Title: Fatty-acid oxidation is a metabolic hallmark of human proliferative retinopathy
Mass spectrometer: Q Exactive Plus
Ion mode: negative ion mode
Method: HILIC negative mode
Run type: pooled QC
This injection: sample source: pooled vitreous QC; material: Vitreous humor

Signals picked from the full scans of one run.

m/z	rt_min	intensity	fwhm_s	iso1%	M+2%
249.047	3.48	1.1e6	7	-	-
637.083	3.48	8.3e5	7	-	-
146.059	3.48	4.5e5	6	-	-
459.059	3.48	3.2e5	3	-	-
577.061	3.48	3.1e5	4	-	-
101.072	3.48	2.8e5	1	-	-
228.062	3.48	2.0e5	7	-	-
304.170	3.48	2.0e5	2	-	-
559.124	3.48	2.4e5	2	-	-
214.082	3.49	2.3e5	4	-	-
477.120	3.49	4.3e5	3	-	-
147.066	3.49	3.7e5	7	-	-
201.058	3.49	3.4e5	5	-	-
395.117	3.49	3.3e5	5	-	-
416.270	3.49	2.9e5	3	-	-
623.067	3.49	1.8e5	4	-	-
382.202	3.49	1.7e5	2	-	-
641.129	3.49	1.7e5	2	-	-
213.049	3.50	1.5e6	7	-	-
313.113	3.50	1.1e6	4	-	-
128.035	3.50	1.0e6	7	-	-
377.056	3.50	3.9e5	6	-	-
141.036	3.50	2.2e5	5	-	-
364.061	3.50	4.6e5	6	-	-
556.082	3.50	3.0e5	2	-	-
446.064	3.51	3.8e5	5	-	-
528.067	3.51	2.5e5	4	-	-
541.061	3.51	2.1e5	4	-	-
186.039	3.52	3.1e5	4	-	-
263.107	3.52	1.8e5	2	-	-
553.338	3.52	1.8e5	5	-	-
282.057	3.52	6.1e5	6	-	-
729.362	3.52	2.1e5	2	-	-
74.025	3.53	5.8e5	6	-	-
673.378	3.53	1.9e5	3	-	-
143.024	3.54	3.3e5	15	-	-
212.065	3.54	3.3e5	3	-	-
213.074	3.54	3.0e5	2	-	-
127.040	3.54	4.3e5	3	-	-
100.934	3.54	4.2e5	14	-	-
